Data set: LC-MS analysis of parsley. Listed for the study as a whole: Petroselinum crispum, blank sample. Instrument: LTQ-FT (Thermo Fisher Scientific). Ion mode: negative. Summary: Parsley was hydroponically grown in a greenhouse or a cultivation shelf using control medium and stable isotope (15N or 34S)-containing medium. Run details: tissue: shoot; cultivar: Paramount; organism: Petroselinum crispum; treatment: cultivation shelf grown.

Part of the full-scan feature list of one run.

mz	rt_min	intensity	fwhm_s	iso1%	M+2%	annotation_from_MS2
433.208	40.16	3.1e5	14	21	-
361.150	40.20	5.8e5	16	11	2
683.277	40.27	3.6e5	22	26	5
709.329	40.27	1.3e5	15	31	8
277.129	40.27	1.3e5	9	-	-
781.146	40.31	1.3e6	18	31	8
735.272	40.34	4.4e5	15	31	5
627.251	40.42	4.4e5	18	23	-
477.162	40.42	3.0e5	18	20	2
753.282	40.45	8.3e5	15	32	6
277.129	40.45	4.7e5	13	10	1
643.245	40.49	5.1e6	22	28	5
733.219	40.53	9.3e5	15	27	6
321.119	40.53	2.5e5	24	-	-
785.346	40.53	2.0e5	17	42	8
811.194	40.53	1.9e5	13	37	7
323.135	40.53	1.9e5	24	-	-
277.129	40.57	4.3e5	13	-	-
667.282	40.57	3.7e5	24	28	5
411.093	40.57	2.9e5	25	17	-
759.330	40.60	3.4e5	13	31	8
819.351	40.60	1.3e5	13	33	12
783.330	40.64	2.5e5	24	35	-
497.224	40.64	1.7e5	19	24	-
483.209	40.64	1.5e5	17	22	-
811.157	40.71	6.0e5	16	31	7
737.287	40.71	3.4e5	14	31	-
547.240	40.80	1.9e5	17	27	4
827.261	40.80	1.6e5	13	40	7
461.166	40.83	9.5e5	15	17	2
415.161	40.83	2.0e5	15	18	-
501.219	40.92	1.6e5	14	18	-
499.239	40.95	6.9e5	20	19	2
507.208	41.02	1.2e6	16	20	2
893.423	41.02	1.5e5	14	38	14
901.392	41.05	2.2e5	13	40	-
439.182	41.09	9.7e5	17	15	1
511.146	41.09	2.1e5	19	23	-
785.345	41.09	1.8e5	12	40	11
391.161	41.12	4.1e5	17	15	-
569.224	41.33	2.4e5	16	26	4
517.156	41.33	1.3e5	27	24	3
597.240	41.37	2.5e5	12	21	3
485.224	41.47	2.3e5	29	20	-
509.224	41.50	4.5e5	12	19	2
511.240	41.50	2.2e5	24	21	-
789.320	41.61	2.7e5	20	37	-
523.204	41.68	4.1e5	16	24	-
659.220	41.68	1.8e5	18	26	7
469.136	41.68	1.4e5	18	23	-
819.294	41.68	1.4e5	13	53	10
849.304	41.72	9.2e5	13	36	9
749.230	41.76	1.3e6	16	34	7
785.289	41.76	7.8e5	16	36	-
505.193	41.76	1.4e5	16	22	-
779.335	41.79	1.1e6	14	33	8
499.241	41.79	1.8e5	16	19	-
651.192	41.83	2.6e7	20	32	7
325.093	41.87	6.2e6	27	-	-
743.277	41.90	2.2e6	18	36	7
923.285	41.90	1.0e6	13	42	11
597.183	41.90	9.0e5	15	26	4
787.305	41.90	4.2e5	31	34	6
915.280	41.90	2.8e5	18	36	9
797.289	41.94	5.7e5	17	37	5
741.262	41.94	3.2e5	27	33	11
799.305	41.94	3.0e5	18	37	11
721.294	41.94	2.5e5	15	41	10
737.194	42.01	8.0e5	10	31	5
780.273	42.01	3.6e5	13	32	10
663.193	42.05	2.4e5	16	28	7
697.235	42.08	2.0e5	14	29	6
411.093	42.11	3.6e5	27	15	-
371.135	42.21	1.9e5	17	16	-
509.224	42.23	1.6e5	19	25	-
609.146	42.26	6.7e5	13	24	4	C27H29O16-
549.255	42.29	5.4e5	15	25	3
511.239	42.45	4.8e5	16	19	2
499.240	42.49	1.5e5	20	-	-
507.208	42.52	9.4e5	26	20	2
547.240	42.52	4.3e5	14	23	3
587.198	42.69	2.1e5	16	27	5
591.193	42.77	1.3e5	23	28	6
1179.364	42.80	2.8e5	15	58	19
589.176	42.83	2.3e6	19	22	-
1278.413	42.83	1.7e5	10	66	30
1109.374	42.86	2.1e5	12	53	15
549.256	42.90	2.8e5	13	23	-
565.192	42.94	2.1e6	17	26	-
1085.389	42.94	1.4e5	13	56	19
469.135	42.97	4.9e5	25	17	-
734.229	43.08	1.4e6	14	32	7
567.208	43.08	1.9e5	17	26	4
688.224	43.11	4.7e5	10	32	5
643.224	43.15	1.5e5	14	29	5
732.214	43.18	1.7e5	12	34	-
839.336	43.18	1.4e5	14	44	13
771.272	43.43	1.8e5	16	32	5
749.287	43.43	1.7e5	25	33	14
511.240	43.43	1.3e5	20	-	-
711.214	43.54	7.0e5	18	28	7
547.240	43.54	5.3e5	16	24	2
857.345	43.54	2.6e5	13	38	11
311.114	43.54	1.7e5	22	14	-
357.119	43.54	1.5e5	22	19	-
347.117	43.58	1.6e5	27	14	-
703.228	43.58	1.3e5	20	27	6
591.193	43.62	1.5e5	16	24	-
732.214	43.77	5.4e5	18	30	-
375.166	43.87	1.6e5	17	15	-
764.240	43.87	1.5e5	15	35	10
569.245	44.08	1.7e5	15	24	-
675.177	44.15	2.0e6	19	26	5
453.198	44.15	1.5e5	17	21	-
533.188	44.26	2.4e5	17	23	-
463.182	44.33	2.0e5	16	20	-
509.224	44.36	4.5e5	16	19	2
549.255	44.46	1.8e6	13	23	3
503.250	44.46	2.0e5	13	23	-
785.193	44.49	5.2e5	13	33	8
503.177	44.52	2.4e5	13	21	-
733.219	44.55	1.4e5	16	35	7
811.193	44.62	2.3e5	16	36	10
441.197	44.65	1.4e6	12	15	1
395.192	44.65	3.6e5	12	16	-
827.355	44.72	3.1e5	10	44	7
807.293	44.76	2.1e5	10	41	-
547.167	44.76	1.3e5	14	26	-
863.318	44.79	3.7e5	10	34	9
387.166	44.79	2.1e5	17	17	-
815.205	44.79	1.5e5	17	40	10
433.172	44.82	3.4e5	17	17	-
693.131	44.82	2.3e5	15	30	6
431.156	44.82	1.3e5	15	-	-
843.255	44.86	3.1e6	13	35	7
823.194	44.89	6.4e6	13	36	7
411.093	44.89	2.6e6	21	-	-
1227.310	44.89	1.3e5	13	71	22
901.298	44.97	2.2e6	13	38	-
367.104	44.97	8.4e5	27	17	-
881.206	44.97	1.3e5	26	52	24
881.235	45.00	1.7e7	19	41	11
1175.336	45.04	1.9e5	17	62	24
939.277	45.07	2.0e7	17	44	14
469.135	45.07	1.0e7	24	-	-
705.189	45.07	1.5e5	17	25	-
1135.282	45.18	7.4e5	13	51	19
1077.239	45.18	3.2e5	15	47	15
887.321	45.18	1.4e5	21	46	9
665.136	45.21	8.1e5	13	27	6
903.306	45.21	2.1e5	15	-	-
1133.414	45.21	2.0e5	10	48	16
1033.283	45.29	1.6e6	11	45	13
433.172	45.29	2.3e5	15	-	-
663.267	45.29	2.2e5	13	31	-
1229.288	45.29	2.1e5	8	53	-
863.320	45.29	1.7e5	11	45	-
975.243	45.32	7.2e5	13	45	13
798.213	45.32	1.7e5	9	99	-
1080.288	45.32	1.7e5	13	94	-
995.305	45.35	9.6e5	13	48	13
769.190	45.35	1.4e5	17	80	-
697.162	45.43	2.3e5	28	-	-
899.283	45.46	2.8e5	18	49	15
1173.290	45.50	1.3e6	22	55	21
626.135	45.53	7.1e5	15	25	8
859.230	45.53	1.8e5	17	43	16
599.117	45.53	1.3e5	17	28	35
1029.347	45.56	1.8e5	15	47	15
1017.346	45.56	1.3e5	15	54	12
1127.287	45.60	2.6e6	28	64	16
1127.790	45.60	1.3e6	28	127	-
1409.364	45.60	2.7e5	26	138	-
845.215	45.63	1.5e6	28	82	-
868.217	45.63	2.5e5	30	101	-
609.145	45.67	5.8e6	39	24	4
846.720	45.67	2.3e5	28	14	-
563.140	45.71	3.1e6	37	23	3
979.311	45.71	2.6e5	22	54	-
991.273	45.75	1.3e6	20	48	15
855.257	45.82	2.2e5	14	37	12
429.140	45.82	1.7e5	20	18	-
383.135	45.82	1.6e5	20	22	-
489.198	45.82	1.3e5	15	24	-
597.183	45.87	2.4e5	14	26	-
871.194	45.90	1.7e5	15	46	11
655.245	45.93	1.8e5	17	29	-
469.135	46.03	2.6e5	23	20	2
693.277	46.06	1.9e5	18	33	8
1157.302	46.06	1.7e5	19	59	24
1203.307	46.06	1.5e5	19	55	19
1063.296	46.14	1.4e5	15	48	17
929.294	46.14	1.4e5	13	45	15
639.155	46.17	2.8e6	17	24	-
1233.316	46.17	1.1e6	11	53	20
1187.313	46.17	2.1e5	15	61	29
963.279	46.21	2.0e5	15	46	16
489.198	46.34	1.6e5	14	20	-
843.424	46.37	1.6e5	19	41	10
665.136	46.37	1.3e5	12	30	-
